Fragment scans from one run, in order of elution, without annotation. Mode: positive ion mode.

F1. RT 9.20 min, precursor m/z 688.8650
Peak m/z,I(rel)
103.0752,999
117.0898,106
147.0465,123
147.1040,175
163.0610,135
172.1020,114
184.0736,492
237.0793,129
238.0798,135
251.1163,102
275.1472,221
282.2792,141
300.2894,219
319.1747,114
363.1967,148
371.0652,185
389.2080,116
421.2033,138
509.2555,174
510.4875,143
685.6837,165
686.3744,123
687.3147,111

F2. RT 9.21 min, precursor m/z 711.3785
Peak m/z,I(rel)
103.0747,999
123.0660,182
124.0849,166
129.0733,198
147.0223,189
147.0666,226
147.1035,436
148.0511,210
149.0445,376
171.0941,176
184.0721,559
225.0403,246
237.0777,194
255.0876,224
281.0515,194
283.2698,166
301.2111,166
359.0203,297
361.2753,312
364.2004,258
371.0555,240
530.8950,176
539.2388,169
541.1828,201
654.9958,187
689.2352,173
700.3206,166
708.6930,171

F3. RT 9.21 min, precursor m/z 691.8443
Peak m/z,I(rel)
103.0756,103
124.0853,45
145.0771,44
147.1014,83
163.0593,37
167.0571,45
184.0742,279
185.0796,42
207.8108,34
231.1216,42
254.0999,41
275.1436,82
300.2849,34
318.3028,41
319.1725,44
363.1955,40
509.2487,37
510.4872,101
553.2781,39
597.3100,60
658.2855,34
690.3268,49
691.8433,999

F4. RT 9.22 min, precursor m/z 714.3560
Peak m/z,I(rel)
86.0941,76
103.0749,336
133.0880,155
147.0431,104
149.0484,99
177.1097,86
184.0739,706
199.0995,143
201.0906,77
284.2625,78
295.0800,69
308.2704,70
337.2761,156
407.2217,127
408.2271,136
421.2382,85
451.2505,88
574.4763,70
663.4117,69
669.3271,88
669.6893,98
670.0444,79
711.4291,142
711.5933,111
712.3213,70
712.4589,84
712.5918,96
714.3551,999

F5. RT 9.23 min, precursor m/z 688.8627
Peak m/z,I(rel)
80.0552,181
83.0880,185
103.0757,999
104.0790,310
147.1026,277
175.0588,173
184.0738,452
187.1376,158
191.0762,279
225.0438,329
227.1309,241
251.1160,202
299.0568,164
311.2535,169
319.1759,173
345.1889,223
359.0242,169
363.1991,198
371.0662,231
469.2844,166
484.3671,185
554.2856,214
675.5159,202
685.3633,194

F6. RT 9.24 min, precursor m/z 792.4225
Peak m/z,I(rel)
103.0758,999
129.0712,239
133.0858,294
146.9827,315
147.0505,424
147.1010,370
148.1058,179
149.0438,200
151.0847,473
167.0573,141
173.0983,166
177.1128,156
184.0737,255
191.1297,229
195.1114,247
207.0320,158
217.1258,322
225.0453,201
227.0487,161
299.0599,445
355.0720,219
398.1326,182
539.3032,193
587.5015,159
609.4867,305
733.4769,364
789.3730,182
789.4894,161

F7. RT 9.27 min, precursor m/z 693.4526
Peak m/z,I(rel)
109.0995,77
115.0727,90
121.0628,44
127.1511,47
147.0453,75
165.0987,50
168.1140,46
184.0728,79
198.0938,48
202.1070,53
211.0953,103
227.1311,83
268.2475,49
283.2604,71
404.1536,48
433.2512,49
437.2167,75
483.3728,72
505.3472,144
506.3522,62
563.0075,49
662.2146,46
690.4627,66
690.9775,54
691.3422,987
691.5165,51
691.8450,568
693.4513,999

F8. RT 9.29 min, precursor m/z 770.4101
Peak m/z,I(rel)
103.0753,544
104.0787,88
129.0716,95
133.0891,90
145.0666,82
147.0467,171
147.1020,202
151.0858,285
173.0982,219
177.1126,96
184.0738,999
191.1270,118
195.1086,105
207.0327,79
217.1224,72
221.1436,75
235.0982,70
235.1527,105
251.0562,77
299.0578,72
355.0758,98
451.2479,94
495.2759,129
539.3061,116
583.3249,66
715.3437,68
767.5779,136
770.4056,114

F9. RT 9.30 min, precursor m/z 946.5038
Peak m/z,I(rel)
103.0759,999
104.0778,127
133.0918,82
147.1024,480
148.0502,92
148.1071,84
151.0855,170
173.0960,169
177.0354,83
189.0956,86
191.1270,141
195.0496,90
195.1110,95
207.0869,156
225.0412,118
235.1499,81
237.0765,110
281.6912,78
299.0616,125
357.0759,84
407.2212,113
451.2499,75
583.3220,88
889.8140,109
890.1356,93
890.7928,97
943.4611,104
946.5057,296

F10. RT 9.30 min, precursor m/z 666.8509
Peak m/z,I(rel)
87.0544,199
101.0569,234
103.0770,999
104.0816,234
133.0596,202
147.0461,272
175.0634,412
181.0713,289
195.0564,202
207.0907,242
225.0438,222
231.1229,301
249.0801,213
251.0607,202
275.1451,242
285.0052,237
301.1620,266
377.1819,225
495.2777,242
498.2392,196
539.2538,324
581.3265,298
623.5519,225
627.2951,199
664.3603,222

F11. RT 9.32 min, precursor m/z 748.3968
Peak m/z,I(rel)
103.0759,999
129.0712,242
147.0473,263
147.1010,442
151.0841,515
164.0111,146
173.0987,261
184.0744,161
191.0699,139
191.1310,256
195.1109,242
207.0892,123
225.0458,148
239.1396,188
281.0558,113
309.2792,154
355.0692,256
357.0636,114
359.2610,144
387.2955,122
389.2173,131
433.2387,133
451.2504,142
477.2628,123
603.5231,115
604.5357,132
746.5087,160
748.3898,138

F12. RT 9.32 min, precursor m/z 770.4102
Peak m/z,I(rel)
103.0751,420
117.0897,50
129.0735,75
133.0868,74
147.0453,66
147.1015,159
149.0434,90
151.0843,199
167.0548,55
173.1003,146
177.0407,72
184.0737,999
185.0757,86
191.1304,71
195.0483,67
217.1238,53
235.1509,61
239.0973,67
249.0816,65
252.1504,48
267.0043,57
433.2343,52
495.2719,75
583.3254,64
767.3540,70
767.5737,58
768.3313,48
768.5774,50

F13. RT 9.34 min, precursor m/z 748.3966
Peak m/z,I(rel)
86.0979,89
103.0750,999
133.0880,108
147.0479,177
147.1022,362
148.1057,99
149.0444,80
151.0856,380
164.0086,101
173.0971,193
177.1148,79
184.0731,183
191.0726,89
191.1288,91
195.1106,167
225.0421,104
233.1236,80
299.0585,147
309.2782,124
355.0677,262
356.0746,83
357.0728,96
361.2751,84
387.2910,164
389.2127,90
539.3000,94
604.5318,118
748.3875,112

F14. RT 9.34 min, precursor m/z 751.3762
Peak m/z,I(rel)
103.0761,266
129.0730,73
147.1015,131
149.0455,103
151.0849,169
164.0092,71
172.0943,50
173.0988,98
184.0751,97
195.1104,61
199.0931,58
235.1543,50
237.0845,53
281.0506,61
307.2995,53
309.2799,145
319.1695,54
355.0672,54
359.0249,64
361.2748,119
362.2768,51
387.2862,75
477.2711,54
496.2847,51
611.5389,60
748.3912,141
749.5125,53
751.3766,999

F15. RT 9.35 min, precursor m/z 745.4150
Peak m/z,I(rel)
89.0618,195
103.0758,999
104.0788,229
123.0900,217
147.0475,439
147.1013,883
151.0835,391
159.1012,263
173.0963,245
184.0735,975
195.0513,267
207.0843,227
225.0433,190
235.1539,237
237.0781,190
249.0764,279
275.1395,190
281.0500,202
299.0623,302
309.2787,200
477.2662,222
521.3006,200
603.5359,334
604.5354,218
742.7080,492
743.0395,754
743.3755,732
743.7085,696

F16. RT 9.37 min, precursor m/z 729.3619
Peak m/z,I(rel)
103.0760,265
146.9841,53
147.0494,44
147.1036,102
151.0845,173
173.0990,79
184.0741,295
195.1106,43
217.1247,52
225.0446,44
337.2729,388
338.2778,125
339.2862,131
390.2769,49
407.2230,60
433.2403,78
539.3051,44
543.4872,40
585.5172,71
586.5227,59
589.5150,83
590.5172,44
725.9216,40
726.5591,40
726.8768,40
727.3775,46
727.5535,46
729.3611,999

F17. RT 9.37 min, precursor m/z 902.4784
Peak m/z,I(rel)
103.0758,999
104.0794,154
117.0884,109
145.0690,115
147.1017,666
151.0840,201
159.1034,191
173.0993,210
191.0742,170
191.1303,150
195.0500,126
207.0851,146
225.0441,142
281.0527,173
325.0821,120
363.1967,148
407.2227,126
451.2547,120
495.2775,168
715.3510,104
759.3727,123
823.4355,107
845.4230,108
846.0991,157
846.7714,139
899.9797,158
900.4819,116
902.4733,230

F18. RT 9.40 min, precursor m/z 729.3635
Peak m/z,I(rel)
103.0762,230
104.0805,45
147.1026,144
149.0486,45
173.1004,67
184.0738,223
191.1261,61
195.1093,62
337.2729,242
338.2768,55
339.2873,109
390.2735,56
451.2494,53
495.2788,57
521.2954,45
539.2975,55
542.4866,48
543.4908,54
584.3478,49
585.5296,44
586.5253,53
589.5172,141
590.5240,58
726.4473,66
726.5518,56
727.3713,47
727.4500,43
729.3632,999

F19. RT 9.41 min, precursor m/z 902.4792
Peak m/z,I(rel)
103.0755,999
115.0763,92
133.0860,197
147.0473,123
147.1012,541
151.0865,163
159.1051,100
173.0997,119
175.0618,88
177.1121,128
181.0737,84
191.0752,124
207.0848,89
225.0374,85
237.0815,144
281.0486,151
299.0596,92
300.0614,82
341.2149,80
355.0667,111
451.2558,92
465.2664,80
495.2768,120
845.4258,92
845.7709,80
899.4711,80
899.9903,83
902.4763,171

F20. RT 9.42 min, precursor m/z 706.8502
Peak m/z,I(rel)
86.0972,26
103.0757,80
125.0012,25
147.0487,22
147.1024,51
149.0442,21
151.0854,29
173.0989,29
184.0737,999
185.0771,86
706.8492,614

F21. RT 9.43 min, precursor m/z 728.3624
Peak m/z,I(rel)
103.0756,283
109.1015,59
147.1034,77
151.0850,111
173.0981,106
175.1457,68
184.0736,241
299.0646,78
337.2730,688
338.2746,153
339.2874,192
340.2880,108
363.2899,106
390.2757,125
495.2721,103
542.4871,119
543.4911,103
583.3278,60
585.5229,97
586.5295,83
589.5208,129
666.4831,123
667.4837,75
725.4443,138
725.5378,75
726.4401,77
726.5358,114
728.3649,999

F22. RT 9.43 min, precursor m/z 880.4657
Peak m/z,I(rel)
103.0748,999
117.0896,181
133.0844,107
147.0462,166
147.1024,514
148.1071,96
173.0951,108
188.1019,95
191.0736,183
191.1286,147
207.0871,210
225.0438,149
251.0568,135
261.1358,134
281.0485,169
299.0630,152
356.0672,122
363.1981,176
407.2236,98
451.2437,102
495.2750,106
539.3093,138
597.3177,102
671.3154,95
875.5134,96
877.3976,104
878.4818,104
880.4645,244

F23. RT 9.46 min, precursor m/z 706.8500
Peak m/z,I(rel)
103.0748,62
124.9990,30
147.1021,38
149.0450,21
151.0874,29
173.0990,24
184.0739,999
185.0771,124
186.0774,27
706.8496,432

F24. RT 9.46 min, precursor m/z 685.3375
Peak m/z,I(rel)
103.0755,122
129.0721,22
147.0634,20
147.1045,42
149.0431,38
151.0841,32
173.0964,38
189.0980,22
191.1273,28
195.1097,24
217.1253,23
225.0459,25
226.0439,26
311.2579,27
319.1748,21
345.1906,22
355.0674,21
357.0630,20
407.2302,20
433.2395,29
451.2515,25
539.3010,25
597.3064,21
641.2471,20
641.3326,24
671.3162,31
682.5081,28
685.3371,999

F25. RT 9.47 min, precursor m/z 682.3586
Peak m/z,I(rel)
103.0755,999
104.0787,86
129.0719,118
133.0873,116
145.0679,136
147.0481,287
147.1027,368
149.0449,265
151.0846,191
173.0969,185
191.0744,88
191.1294,108
225.0446,149
237.0811,116
281.0515,108
299.0622,205
300.0605,105
319.1747,107
345.1881,109
355.0697,250
363.1973,89
389.2142,94
407.2257,112
433.2405,95
451.2470,116
538.5191,122
599.2136,87
671.3301,97

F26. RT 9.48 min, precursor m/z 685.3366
Peak m/z,I(rel)
103.0210,28
103.0755,151
129.0705,29
147.1013,55
151.0838,69
159.1008,24
163.0583,32
173.0981,25
191.1312,29
221.0840,35
238.0801,24
239.0957,54
275.1507,29
299.0600,40
311.2555,55
356.0747,36
389.2148,23
407.2251,29
495.2751,43
521.2895,29
539.3051,49
682.3519,27
682.5058,33
683.5012,28
685.3363,999

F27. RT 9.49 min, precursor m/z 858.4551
Peak m/z,I(rel)
103.0753,999
104.0806,82
115.0728,93
147.0484,173
147.1025,454
163.0631,107
173.0952,78
177.1168,76
191.0775,111
207.0869,116
249.0800,88
251.1161,145
255.0893,76
281.0506,82
285.0098,128
299.0630,159
343.1380,80
345.1953,91
359.0305,78
363.2004,167
407.2230,130
415.0327,78
451.2473,99
495.2740,81
553.2768,94
672.3278,101
759.3635,76
858.4557,200

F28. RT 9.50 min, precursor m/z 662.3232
Peak m/z,I(rel)
103.0759,151
147.0492,20
147.1013,31
148.1016,22
149.0455,53
151.0837,43
167.0528,37
173.0963,24
221.0855,27
239.0931,24
281.0495,30
285.0134,20
299.0605,20
301.1635,30
355.0672,28
363.1975,22
375.2019,19
389.2128,36
390.2162,20
433.2363,38
479.2577,24
627.3049,23
641.3319,40
662.3221,999

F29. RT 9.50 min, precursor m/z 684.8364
Peak m/z,I(rel)
103.0751,156
115.0748,46
129.0703,23
147.1022,54
149.0442,31
151.0417,26
151.0829,38
163.0596,26
177.1124,25
191.0760,23
191.1286,43
225.0445,23
232.1339,29
249.0822,38
281.0502,27
299.0581,40
311.2545,41
363.1979,23
407.2205,42
451.2517,30
495.2790,30
539.3029,32
554.2346,23
599.2166,27
641.3435,25
681.5034,35
682.5215,24
684.8371,999

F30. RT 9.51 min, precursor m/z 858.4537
Peak m/z,I(rel)
89.0628,97
103.0751,999
147.0478,78
147.1028,452
148.0495,73
149.0450,75
151.0815,106
163.0594,88
190.0956,72
191.0729,189
191.1252,87
207.0847,100
237.0791,170
282.1048,76
299.0625,169
300.0694,97
319.1747,129
355.0687,78
363.1955,93
371.0643,71
407.2242,159
495.2778,81
539.3084,100
565.3145,80
773.3309,74
855.7945,106
856.4493,94
858.4529,167

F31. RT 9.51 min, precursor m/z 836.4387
Peak m/z,I(rel)
103.0762,999
117.0921,160
147.0461,221
147.1022,478
149.0434,120
159.1018,127
163.0610,102
173.0981,102
177.0401,189
191.0732,155
195.0498,108
195.1119,123
207.0858,158
221.0786,144
221.1351,98
225.0434,198
237.0800,181
263.1112,124
281.0517,119
342.1554,98
355.0666,206
359.0305,101
407.2234,121
451.2509,100
671.3228,182
818.3668,106
834.3965,100
836.4316,338

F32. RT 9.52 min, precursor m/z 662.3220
Peak m/z,I(rel)
103.0750,157
104.0788,19
147.0635,18
147.1015,61
149.0468,58
151.0872,23
167.0550,35
189.0949,19
217.1245,22
222.0907,23
225.0462,33
237.0785,28
238.0776,18
239.0939,29
299.0606,27
345.1859,21
355.0641,23
363.1985,20
389.2134,45
407.2264,24
433.2396,29
597.3077,21
627.3049,21
641.3349,18
657.2988,22
659.3417,20
659.5042,18
662.3227,999

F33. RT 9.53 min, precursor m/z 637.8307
Peak m/z,I(rel)
103.0760,999
104.0808,130
115.0759,132
147.0465,413
147.1022,277
149.0451,311
151.0836,146
159.1048,131
167.0595,209
175.0608,134
181.0710,146
191.0761,176
207.0888,260
221.0834,165
225.0429,194
232.1207,182
238.0838,128
299.0606,147
301.1605,139
312.1680,130
345.1864,199
355.0720,253
356.0708,251
389.2169,186
407.2256,180
433.2385,129
525.1922,141
627.3013,169

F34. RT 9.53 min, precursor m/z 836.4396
Peak m/z,I(rel)
103.0758,999
104.0769,89
115.0754,127
147.0455,140
147.1011,395
148.1048,86
149.0439,93
151.0864,82
173.0966,95
183.0648,78
191.1286,133
195.0487,79
207.0891,106
225.0449,121
235.1058,98
237.0826,95
251.1092,123
252.0585,79
299.0616,114
319.1673,82
323.0960,110
355.0727,104
363.1961,106
407.2250,94
671.3221,88
832.9119,85
834.4000,96
836.4368,243

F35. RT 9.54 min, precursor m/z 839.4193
Peak m/z,I(rel)
103.0757,302
104.0801,50
133.0842,26
147.0436,25
147.1019,97
148.1082,23
163.0572,28
173.0954,42
195.1079,25
223.0277,22
225.0442,24
237.0772,28
253.1265,22
263.1130,28
319.1729,41
363.2006,60
407.2257,50
451.2540,53
495.2722,24
509.2543,29
671.3230,31
715.3466,24
835.9415,27
836.4352,23
836.9435,49
837.4263,53
837.8463,26
839.4189,999

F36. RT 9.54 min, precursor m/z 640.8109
Peak m/z,I(rel)
103.0755,129
104.0790,24
147.0642,48
147.1013,40
149.0458,56
151.0841,33
167.0557,34
175.0602,26
221.0832,25
301.1616,25
345.1855,28
356.0682,26
363.1990,36
387.3357,24
389.2145,26
407.2260,48
433.2469,28
451.2502,31
509.2528,29
523.2199,24
567.2422,23
597.2355,27
597.3094,23
599.2194,22
625.5674,46
626.5767,29
627.2992,30
640.8102,999

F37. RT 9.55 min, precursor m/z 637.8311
Peak m/z,I(rel)
103.0754,999
129.0691,126
147.0498,235
147.1009,381
148.1031,124
149.0456,273
177.1104,108
191.0738,142
210.1068,184
221.0849,142
225.0430,306
237.0789,222
239.0942,196
246.1290,134
249.0790,103
285.0096,174
299.0620,238
301.1585,117
345.1882,107
355.0694,268
356.0750,168
363.1950,144
389.2150,176
451.2469,121
523.2147,113
555.1927,115
599.2219,118
627.3010,149

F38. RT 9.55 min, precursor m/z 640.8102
Peak m/z,I(rel)
103.0747,138
147.0664,30
147.1021,32
149.0464,39
151.0841,31
167.0578,25
191.1292,18
207.0349,20
222.0848,28
225.0451,18
237.0775,17
239.0962,24
299.0629,24
301.1614,28
319.1679,18
345.1865,20
355.0711,17
361.3217,32
363.1968,17
387.3293,19
389.2161,29
407.2209,17
433.2354,17
597.2992,17
625.5630,52
640.8101,999

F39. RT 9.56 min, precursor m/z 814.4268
Peak m/z,I(rel)
103.0751,999
115.0760,93
147.0475,224
147.1019,691
149.0453,169
150.0490,116
191.0721,92
191.1275,141
207.0864,136
219.0856,82
225.0426,121
237.0797,119
249.0752,133
251.1127,102
253.1613,117
281.0542,113
299.0613,200
319.1730,169
355.0667,86
356.0769,92
363.1949,127
369.1249,94
407.2237,107
421.2428,125
451.2522,88
539.3021,108
812.4280,166
814.4238,300

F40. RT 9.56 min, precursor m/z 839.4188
Peak m/z,I(rel)
103.0754,189
147.0489,29
147.0658,33
147.1024,122
149.0484,43
151.0863,38
163.0620,44
167.0515,32
173.0989,37
195.1119,30
237.0803,72
249.0771,53
275.1472,33
281.0560,32
299.0635,53
341.0098,38
363.2012,47
407.2248,50
421.2208,30
451.2490,41
641.3434,35
815.3856,29
817.4075,34
836.4472,48
836.9423,79
837.7301,32
837.9136,40
839.4193,999

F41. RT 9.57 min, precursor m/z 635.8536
Peak m/z,I(rel)
103.0760,999
145.0702,113
147.0457,252
147.1018,196
149.0444,301
151.0859,95
167.0577,117
189.0947,142
191.0731,90
210.1038,95
225.0424,218
227.0226,141
237.0779,171
239.0932,110
241.0389,103
299.0596,149
319.1737,98
355.0701,231
356.0698,91
357.0746,104
363.1967,129
391.2130,92
433.2376,104
435.2321,97
451.2546,113
525.1959,96
599.2203,118
627.3033,118

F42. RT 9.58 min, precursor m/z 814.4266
Peak m/z,I(rel)
103.0756,999
104.0771,124
147.0472,283
147.1024,548
148.1092,109
149.0452,94
163.0603,114
164.0651,88
167.0547,186
181.0715,117
191.0718,135
191.1315,135
207.0864,185
249.0771,92
251.0583,115
252.1131,113
281.0548,110
282.0516,95
299.0588,244
311.0979,87
363.2001,141
407.2257,88
509.2552,90
539.3123,100
672.3271,109
715.3502,109
812.4318,361
814.4265,183

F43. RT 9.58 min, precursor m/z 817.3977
Peak m/z,I(rel)
103.0751,157
117.0912,21
145.0680,24
147.1024,59
149.0460,20
167.0573,33
173.1025,19
225.0421,28
251.1135,20
295.1417,20
299.0615,22
300.0661,28
308.1380,19
311.0955,20
363.2003,33
407.2302,25
451.2450,27
495.2792,20
583.2801,22
627.3027,20
641.3331,22
759.3754,27
789.3704,22
810.4588,18
814.4352,24
814.9211,19
815.4114,23
817.4004,999

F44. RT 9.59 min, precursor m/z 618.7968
Peak m/z,I(rel)
103.0765,147
147.1021,35
149.0453,53
221.0859,41
239.0925,43
248.9812,37
268.9881,35
289.9434,54
290.9264,40
291.9385,52
311.9485,35
331.9561,76
333.9467,38
349.9663,36
351.9602,62
353.9528,50
354.9375,37
393.9697,108
413.9751,82
415.9710,89
455.9868,176
457.9832,40
475.9930,148
477.9887,235
540.0038,566
541.0104,71
558.0149,191
618.7965,999

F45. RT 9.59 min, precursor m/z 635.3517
Peak m/z,I(rel)
103.0752,999
115.0748,158
117.0733,157
147.0650,128
147.1024,349
149.0448,270
151.0421,175
151.0855,308
167.0584,158
189.0959,176
191.1290,175
207.0879,155
225.0463,237
237.0818,209
239.0925,137
285.0058,209
299.0616,145
355.0674,171
363.1989,217
385.7386,148
389.2117,143
391.2122,140
477.2704,253
481.1847,168
523.2001,150
555.1869,161
597.2394,161
613.2590,169

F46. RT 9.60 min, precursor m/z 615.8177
Peak m/z,I(rel)
103.0758,999
145.0666,184
147.0462,185
147.0643,166
147.1012,221
149.0444,548
167.0564,322
175.0618,118
221.0838,163
223.0671,157
225.0432,239
237.0783,130
239.0957,239
281.0497,119
299.0604,222
319.1714,148
345.1837,179
355.0711,224
356.0721,113
357.0683,115
363.1987,214
389.2120,165
391.2144,119
553.2826,125
597.2416,110
599.2155,193
613.2598,120

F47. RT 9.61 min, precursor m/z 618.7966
Peak m/z,I(rel)
103.0748,81
147.1012,46
149.0459,61
163.0611,26
167.0557,36
221.0831,37
270.0028,32
289.9416,38
310.9985,27
311.9506,31
331.9521,85
333.9511,34
345.1914,35
349.9684,34
351.9594,50
363.2003,35
371.9662,26
373.9616,26
393.9687,111
395.9688,32
413.9792,76
415.9735,75
455.9845,76
475.9940,130
477.9867,226
540.0052,446
558.0140,155
618.7964,999

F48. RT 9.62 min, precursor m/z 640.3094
Peak m/z,I(rel)
103.0756,105
124.0805,44
147.0559,53
147.0650,66
147.1013,117
148.1043,59
149.0449,66
172.0942,48
191.1273,43
225.0434,59
239.0938,45
240.1002,71
243.1206,44
281.0530,73
300.0626,44
301.1584,47
361.3258,56
363.1954,87
364.1958,63
407.2176,111
451.2498,55
465.2146,43
477.2625,45
495.2751,78
623.5341,44
625.5592,112
626.5668,57
640.3083,999

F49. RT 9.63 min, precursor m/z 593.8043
Peak m/z,I(rel)
103.0751,999
147.0486,271
147.0637,295
147.1018,296
149.0472,329
167.0554,322
191.0718,248
207.0358,172
221.0865,205
225.0406,199
226.0448,190
239.0946,385
249.0804,187
251.1112,176
262.2517,323
281.0482,234
299.0630,368
301.1601,172
319.1755,245
355.0671,316
356.0733,181
363.1956,243
553.2776,363
554.2849,176
584.2745,212

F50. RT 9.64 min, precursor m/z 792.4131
Peak m/z,I(rel)
103.0752,999
145.0715,110
147.0473,187
147.1025,520
151.0826,109
159.1022,148
177.0387,115
191.1302,134
195.0524,126
207.0301,128
225.0404,142
237.0785,248
275.1459,115
281.0471,124
282.0566,115
299.0615,153
311.0971,147
344.9728,116
363.1978,192
364.1968,169
407.2217,127
451.2506,145
495.2801,112
773.3491,142
789.2971,178
789.3645,133
790.2979,231
792.4169,232

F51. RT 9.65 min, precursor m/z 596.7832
Peak m/z,I(rel)
103.0756,89
147.0652,55
147.1013,35
149.0452,53
151.0846,40
221.0816,36
237.0781,24
239.0950,57
251.2599,29
299.0595,32
301.1699,36
319.1719,23
320.1719,25
345.1854,23
363.1979,43
389.2161,28
407.2316,27
553.2110,29
594.5070,24
596.7841,999

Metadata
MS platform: maXis
Study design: Background analysis of catchall buccal swabs, run without human sample material, to characterise chemical background from the swab itself. Swab extracts and zero-volume injections were analysed by positive-mode LC-MS/MS.
Sample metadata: method: C18 reversed phase, positive mode, LC-MS/MS, maXis Impact; run type: blank
Project: Swab background analysis of catchall buccal swabs
MassIVE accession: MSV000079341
